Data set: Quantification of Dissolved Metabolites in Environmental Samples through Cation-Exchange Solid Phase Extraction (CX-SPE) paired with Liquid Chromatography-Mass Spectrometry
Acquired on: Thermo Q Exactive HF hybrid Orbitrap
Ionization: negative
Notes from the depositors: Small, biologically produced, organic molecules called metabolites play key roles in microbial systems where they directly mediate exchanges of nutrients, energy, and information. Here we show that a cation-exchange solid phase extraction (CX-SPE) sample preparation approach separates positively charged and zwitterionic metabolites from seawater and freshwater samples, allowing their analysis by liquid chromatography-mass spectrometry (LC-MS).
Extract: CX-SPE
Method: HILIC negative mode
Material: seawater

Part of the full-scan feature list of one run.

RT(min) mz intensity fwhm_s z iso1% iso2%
6.74 136.891 4.1e4 12 - - -
6.76 211.998 3.2e5 15 - - -
6.76 167.053 1.7e5 22 - - -
6.76 389.047 1.6e5 14 - - -
6.76 401.013 1.6e5 7 - - -
6.76 261.977 1.5e5 14 - - -
6.76 136.040 1.4e5 14 - - -
6.76 459.066 1.3e5 8 - - -
6.76 118.029 1.2e5 13 - - -
6.76 451.946 1.1e5 14 - - -
6.76 304.204 1.0e5 10 - - -
6.76 304.193 6.7e4 12 - - -
6.76 237.958 5.3e4 8 - - -
6.77 79.956 3.2e5 27 - - -
6.77 373.968 2.5e5 12 - - -
6.77 422.995 1.5e5 11 - - -
6.77 155.988 1.1e5 10 - - -
6.77 283.985 8.2e4 15 - - -
6.77 281.249 7.5e4 54 - - -
6.77 61.005 6.7e4 18 - - -
6.77 212.982 6.5e4 30 - - -
6.77 181.991 5.6e4 18 - - -
6.77 157.011 5.0e4 12 - - -
6.77 241.218 4.1e4 30 - - -
6.79 167.836 5.9e4 20 - - -
6.79 76.987 5.9e4 9 - - -
6.79 215.002 5.3e4 9 - - -
6.80 191.009 3.0e5 15 2 16 -
6.80 61.116 2.3e5 23 - - -
6.80 156.996 1.0e5 20 - - -
6.80 169.834 7.4e4 19 - - -
6.80 622.179 6.9e4 11 - - -
6.80 152.035 4.1e4 37 - - -
6.82 119.034 1.4e5 24 - - -
6.82 61.017 1.0e5 18 - - -
6.82 135.030 8.0e4 17 - - -
6.82 69.008 7.8e4 7 - - -
6.82 212.878 7.3e4 42 - - -
6.82 188.506 7.2e4 12 - - -
6.82 160.062 6.7e4 9 - - -
6.82 202.991 6.2e4 13 - - -
6.84 104.024 6.3e4 14 - - -
6.84 92.032 5.6e4 11 - - -
6.84 146.054 5.4e4 9 - - -
6.84 93.045 4.0e4 10 - - -
6.85 189.981 7.7e4 12 - - -
6.85 386.183 4.0e4 8 - - -
6.87 114.935 2.7e5 24 - - -
6.87 123.067 7.1e4 6 - - -
6.87 217.017 5.5e4 10 - - -
6.88 183.992 8.4e4 12 - - -
6.88 197.009 5.6e4 13 - - -
6.88 284.981 5.0e4 20 - - -
6.88 228.089 5.0e4 38 - - -
6.88 148.062 4.6e4 19 - - -
6.88 188.093 4.2e4 19 - - -
6.88 117.045 4.0e4 31 - - -
6.90 258.045 1.1e5 12 - - -
6.90 213.502 8.6e4 19 - - -
6.90 166.014 6.0e4 41 - - -
6.90 131.009 6.0e4 12 - - -
6.90 503.208 4.0e4 32 - - -
6.92 94.963 5.0e4 41 - - -
6.92 156.056 4.9e4 12 - - -
6.92 243.100 4.7e4 20 - - -
6.93 130.087 1.6e5 13 - - -
6.95 136.991 9.3e4 126 - - -
6.95 107.060 6.3e4 16 - - -
6.95 133.065 4.6e4 30 - - -
6.95 78.973 4.3e4 29 - - -
6.95 237.090 4.3e4 4 - - -
6.96 215.129 1.1e5 17 - - -
6.96 146.965 9.8e4 40 - - -
6.96 239.106 5.8e4 24 - - -
6.96 150.030 5.0e4 15 - - -
6.96 94.997 4.9e4 111 - - -
6.96 188.057 4.8e4 18 - - -
6.96 122.071 4.8e4 15 - - -
6.96 157.012 4.2e4 7 - - -
6.98 184.001 7.5e4 10 - - -
6.98 164.046 5.2e4 38 - - -
6.98 191.057 4.8e4 12 - - -
6.98 176.057 4.1e4 9 - - -
6.99 161.045 2.4e5 14 - - -
7.01 197.999 2.8e5 12 - - -
7.01 233.013 1.8e5 10 - - -
7.01 355.099 1.6e5 124 - - -
7.03 127.039 4.0e4 20 - - -
7.07 198.501 5.4e4 12 - - -
7.09 79.956 2.8e5 36 - - -
7.09 167.053 1.5e5 12 - - -
7.11 61.027 4.3e4 22 - - -
7.12 227.093 9.7e4 67 - - -
7.12 160.062 4.5e4 13 - - -
7.15 164.035 1.1e5 61 - - -
7.17 99.044 4.4e4 10 - - -
7.17 171.947 4.2e4 9 - - -
7.19 61.004 4.1e4 12 - - -
7.20 140.986 3.1e5 99 - - -
7.22 242.013 1.3e5 14 - - -
7.22 69.008 7.8e4 17 - - -
7.22 228.034 6.0e4 16 - - -
7.22 100.003 5.5e4 13 - - -
7.22 157.012 5.0e4 25 - - -
7.23 194.994 1.1e5 20 - - -
7.23 288.059 8.2e4 13 - - -
7.23 166.017 7.6e4 19 - - -
7.23 211.276 6.0e4 22 - - -
7.23 254.013 4.9e4 13 - - -
7.23 207.050 4.3e4 40 - - -
7.25 378.146 7.3e4 23 - - -
7.25 421.170 5.6e4 61 - - -
7.25 227.058 4.0e4 9 - - -
7.25 61.005 4.0e4 6 - - -
7.27 70.029 7.1e4 16 - - -
7.27 227.128 5.8e4 7 - - -
7.27 170.101 4.8e4 86 - - -
7.28 203.489 1.0e5 9 - - -
7.30 103.039 1.3e5 23 - - -
7.30 157.086 4.2e4 41 - - -
7.31 125.899 5.2e4 28 - - -
7.33 122.967 1.7e5 35 - - -
7.33 167.053 1.6e5 22 - - -
7.33 155.009 5.2e4 10 - - -
7.33 87.019 4.1e4 89 - - -
7.34 131.083 2.1e5 15 - - -
7.34 124.991 1.9e5 11 - - -
7.34 233.155 4.3e4 40 - - -
7.36 123.901 1.3e5 72 - - -
7.36 115.033 5.3e4 10 - - -
7.38 61.996 2.8e5 12 - - -
7.38 84.019 8.3e4 10 - - -
7.38 76.987 8.2e4 11 - - -
7.38 108.039 6.1e4 6 - - -
7.38 104.024 5.4e4 10 - - -
7.38 107.037 4.8e4 33 - - -
7.39 114.935 2.5e5 4 - - -
7.39 190.002 7.3e4 19 - - -
7.39 165.981 5.8e4 7 - - -
7.41 128.034 2.7e5 28 - - -
7.41 184.109 8.1e4 78 - - -
7.41 112.039 5.8e4 28 - - -
7.42 110.035 2.4e5 14 - - -
7.42 110.043 7.5e4 10 - - -
7.42 139.051 6.9e4 9 - - -
7.42 135.055 6.3e4 7 - - -
7.42 152.046 5.8e4 17 - - -
7.42 126.019 5.0e4 18 - - -
7.42 84.044 4.8e4 18 - - -
7.42 204.089 4.7e4 22 - - -
7.42 140.046 4.6e4 18 - - -
7.44 193.050 2.2e5 15 - - -
7.44 144.066 8.5e4 25 - - -
7.45 149.060 8.4e4 17 - - -
7.45 165.030 4.8e4 29 - - -
7.47 152.002 9.1e4 14 - - -
7.48 117.928 4.0e4 53 - - -
7.50 144.029 6.7e4 12 - - -
7.50 191.997 5.0e4 21 - - -
7.50 337.331 4.6e4 40 - - -
7.51 348.870 4.0e4 18 - - -
7.53 130.040 3.0e5 7 - - -
7.53 163.062 2.9e5 7 - - -
7.53 118.040 2.6e5 7 - - -
7.53 186.078 2.3e5 7 - - -
7.53 144.056 1.5e5 7 - - -
7.53 162.067 1.5e5 7 - - -
7.53 175.062 1.4e5 12 - - -
7.53 172.062 1.4e5 4 - - -
7.53 149.046 1.2e5 7 - - -
7.53 89.013 9.7e4 5 - - -
7.53 125.899 7.1e4 11 - - -
7.53 135.055 6.6e4 6 - - -
7.53 115.029 4.3e4 11 - - -
7.54 136.051 3.1e5 6 - - -
7.54 148.051 2.9e5 13 - - -
7.54 133.051 2.8e5 6 - - -
7.54 131.035 2.8e5 13 - - -
7.54 122.035 2.3e5 6 - - -
7.54 159.067 2.2e5 13 - - -
7.54 147.067 2.2e5 7 - - -
7.54 90.009 1.9e5 5 - - -
7.54 93.008 1.5e5 6 - - -
7.54 177.078 1.5e5 7 - - -
7.54 135.067 1.2e5 4 - - -
7.54 94.029 1.2e5 18 - - -
7.54 121.040 1.2e5 7 - - -
7.54 162.078 1.2e5 6 - - -
7.54 116.024 9.9e4 4 - - -
7.54 133.040 9.3e4 5 - - -
7.54 146.035 9.0e4 4 - - -
7.54 161.083 8.7e4 13 - - -
7.54 185.082 8.6e4 13 - - -
7.54 69.008 8.6e4 6 - - -
7.54 210.078 8.6e4 14 - - -
7.54 216.089 7.9e4 13 - - -
7.54 160.062 6.8e4 4 - - -
7.54 203.093 5.2e4 11 - - -
7.54 179.057 5.2e4 5 - - -
7.54 79.029 5.1e4 9 - - -
7.54 174.067 4.9e4 4 - - -
7.54 205.073 4.7e4 9 - - -
7.54 158.072 4.6e4 15 - - -
7.54 148.062 4.3e4 11 - - -
7.54 242.104 4.2e4 12 - - -
7.54 140.046 4.0e4 6 - - -
7.56 250.037 2.3e5 243 - - -
7.56 167.053 1.7e5 4 - - -
7.56 130.050 8.6e4 26 - - -
7.56 227.124 4.8e4 11 - - -
7.56 147.029 4.8e4 19 - - -
7.56 228.932 4.6e4 21 - - -
7.58 61.996 2.7e5 6 - - -
7.58 138.019 1.1e5 32 - - -
7.58 61.017 9.1e4 21 - - -
7.58 125.966 4.2e4 11 - - -
7.59 79.956 3.2e5 14 - - -
7.59 95.975 2.7e5 18 - - -
7.59 137.024 2.2e5 10 - - -
7.59 108.019 1.2e5 17 - - -
7.59 134.071 1.0e5 12 - - -
7.59 104.024 5.8e4 6 - - -
7.59 94.040 4.5e4 9 - - -
7.61 178.996 7.4e4 17 - - -
7.61 310.130 5.7e4 115 - - -
7.62 184.001 9.4e4 10 - - -
7.62 257.240 4.0e4 46 - - -
7.64 167.053 1.6e5 8 - - -
7.64 183.052 7.2e4 14 - - -
7.65 93.972 1.7e5 10 - - -
7.65 183.067 9.1e4 6 - - -
7.65 156.056 6.1e4 12 - - -
7.65 164.046 4.9e4 9 - - -
7.65 188.093 4.6e4 11 - - -
7.65 108.039 4.5e4 10 - - -
7.67 194.973 2.6e5 12 - - -
7.67 173.990 1.2e5 13 - - -
7.68 194.013 1.6e5 11 - - -
7.68 61.002 8.4e4 7 - - -
7.68 234.966 7.3e4 12 - - -
7.68 61.036 5.3e4 14 - - -
7.68 95.060 4.9e4 5 - - -
7.68 203.991 4.8e4 13 - - -
7.68 138.030 4.2e4 16 - - -
7.71 79.956 3.2e5 53 - - -
7.71 61.010 4.0e4 6 - - -
7.73 384.080 1.7e5 12 - - -
7.73 339.905 9.2e4 34 - - -
7.73 346.957 7.3e4 11 - - -
7.74 203.489 1.8e5 15 - - -
7.74 230.029 6.5e4 10 - - -
7.74 181.986 5.7e4 19 - - -
7.74 82.960 4.1e4 48 - - -
7.76 122.085 4.4e4 14 - - -
7.77 66.009 2.1e5 4 - - -
7.77 186.078 1.8e5 6 - - -
7.77 132.029 6.4e4 27 - - -
7.77 84.027 5.8e4 4 - - -
7.77 110.043 5.5e4 29 - - -
7.77 160.062 5.1e4 8 - - -
7.77 346.872 5.0e4 9 - - -
7.77 152.046 4.9e4 13 - - -
7.77 150.030 4.8e4 38 - - -
7.77 164.046 4.8e4 22 - - -
7.77 154.025 4.3e4 14 - - -
7.79 190.991 6.8e4 11 - - -
7.79 184.085 6.8e4 10 - - -
7.79 379.138 4.4e4 87 - - -
7.79 310.903 4.3e4 5 - - -
7.79 107.037 4.1e4 7 - - -
7.80 61.996 3.0e5 23 - - -
7.80 109.991 8.1e4 24 - - -
7.80 61.027 5.8e4 55 - - -
7.82 132.867 1.2e5 7 - - -
7.82 139.998 1.1e5 10 - - -
7.82 134.864 1.0e5 5 - - -
7.82 312.173 4.8e4 9 - - -
7.83 297.154 9.7e4 6 - - -
7.83 265.149 5.9e4 8 - - -
7.85 119.975 1.1e5 10 - - -
7.87 61.002 1.8e5 5 - - -
7.87 139.982 6.5e4 8 - - -
7.87 110.939 4.2e4 78 - - -
7.91 97.040 1.1e5 14 - - -
7.91 76.987 7.4e4 9 - - -
7.91 160.062 5.2e4 9 - - -
7.95 141.961 2.2e5 13 - - -
7.95 89.023 1.5e5 24 - - -
7.95 141.969 5.2e4 13 - - -
7.95 93.959 4.4e4 7 - - -
7.96 69.008 6.4e4 10 - - -
7.98 98.955 1.4e5 13 - - -
7.98 228.070 4.5e4 66 - - -
7.98 102.019 4.1e4 18 - - -
7.99 140.968 6.8e4 11 - - -
7.99 204.089 4.2e4 16 - - -
7.99 123.067 4.1e4 18 - - -
7.99 84.027 4.0e4 10 - - -
8.01 114.935 2.2e5 68 - - -
8.01 167.053 1.5e5 22 - - -
8.01 256.029 9.9e4 13 - - -
8.04 227.997 7.1e4 11 - - -
8.04 212.133 5.4e4 14 - - -
8.06 201.990 5.2e4 19 - - -
8.06 234.042 4.5e4 24 - - -
8.06 127.076 4.1e4 53 - - -
8.06 108.995 4.1e4 46 - - -
8.07 61.002 2.3e5 7 - - -
8.10 125.899 6.2e4 25 - - -
8.10 202.991 4.6e4 6 - - -
8.12 107.024 2.0e5 6 - - -
8.12 66.009 1.8e5 8 - - -
8.12 122.035 1.8e5 5 - - -
8.12 65.997 1.6e5 7 - - -
8.12 108.019 1.3e5 5 - - -
8.12 67.029 9.2e4 4 - - -
8.12 162.078 8.2e4 7 - - -
8.12 104.024 7.6e4 3 - - -
8.12 98.035 7.4e4 18 - - -
8.12 84.019 5.4e4 4 - - -
8.12 166.001 5.2e4 13 - - -
8.14 196.991 4.6e4 15 - - -
8.15 292.892 5.3e4 24 - - -
8.17 168.058 1.6e5 102 - - -
8.17 149.986 5.6e4 12 - - -
8.17 190.503 4.5e4 16 - - -
8.17 234.922 4.1e4 35 - - -
8.20 137.035 1.8e5 13 - - -
8.20 167.053 1.8e5 37 - - -
8.20 227.121 5.0e4 31 - - -
8.20 243.088 4.9e4 80 - - -
8.20 197.999 4.4e4 17 - - -
8.21 201.113 1.5e5 14 - - -
8.21 93.045 7.5e4 13 - - -
8.21 100.052 6.9e4 15 - - -
8.21 233.155 4.2e4 41 - - -
8.21 124.001 4.1e4 15 - - -
8.23 61.002 1.6e5 5 - - -
8.23 190.002 1.5e5 20 - - -
8.23 244.029 5.0e4 8 - - -
8.26 227.123 5.2e4 37 - - -
8.26 178.815 4.8e4 13 - - -
8.28 189.983 9.2e4 14 - - -
8.29 131.035 2.6e5 9 - - -
8.29 210.078 7.2e4 7 - - -
8.29 158.072 4.4e4 7 - - -
8.31 163.896 8.4e4 10 - - -
8.31 222.765 5.2e4 9 - - -
8.32 330.862 1.8e5 10 1 19 -
8.32 182.825 1.1e5 8 - - -
8.32 184.823 5.3e4 6 - - -
8.32 180.827 4.8e4 8 - - -
8.34 332.860 2.1e5 10 - - -
8.34 290.007 9.8e4 10 - - -
8.34 253.884 6.7e4 8 - - -
8.34 169.849 6.3e4 11 - - -
8.34 255.882 6.3e4 8 - - -
8.34 212.130 5.8e4 6 - - -
8.34 167.851 4.8e4 10 - - -
8.37 165.894 1.0e5 8 - - -
8.37 301.889 9.5e4 8 - - -
8.37 292.005 9.0e4 10 - - -
8.39 138.019 1.1e5 50 - - -
8.39 303.887 9.9e4 9 - - -
8.40 82.029 3.3e5 10 - - -
8.40 110.035 3.0e5 6 - - -
8.40 131.035 2.4e5 7 - - -
8.40 122.035 2.3e5 6 - - -
8.40 66.009 2.2e5 5 - - -
8.40 147.067 2.0e5 7 - - -
8.40 186.078 1.9e5 7 - - -
8.40 65.997 1.6e5 10 - - -
8.40 177.078 1.6e5 7 - - -
8.40 189.078 1.4e5 7 - - -
8.40 149.046 1.1e5 10 - - -
8.40 90.009 9.8e4 13 - - -
8.40 124.121 9.1e4 6 - - -
8.40 84.019 6.6e4 16 - - -
8.40 152.046 6.4e4 22 - - -
8.40 98.035 6.3e4 11 - - -
8.40 140.046 5.6e4 9 - - -
8.40 123.019 5.3e4 4 - - -
8.40 166.014 4.8e4 12 - - -
8.42 152.035 4.7e4 37 - - -
8.43 157.086 4.0e4 25 - - -
8.46 116.071 1.2e5 12 - - -
8.46 216.497 1.1e5 15 - - -
8.46 330.992 5.4e4 13 - - -
8.51 155.946 1.5e5 54 - - -
8.51 108.019 1.4e5 12 - - -
8.51 162.078 9.0e4 12 - - -
8.51 207.050 5.1e4 48 - - -
8.51 104.024 5.1e4 7 - - -
8.51 162.030 4.0e4 8 - - -
8.53 123.970 6.3e4 7 - - -
8.53 175.072 5.0e4 15 - - -
8.54 209.934 6.8e4 32 - - -
8.56 124.121 3.0e5 12 - - -
8.56 125.899 7.5e4 33 - - -
8.56 227.997 6.8e4 8 - - -
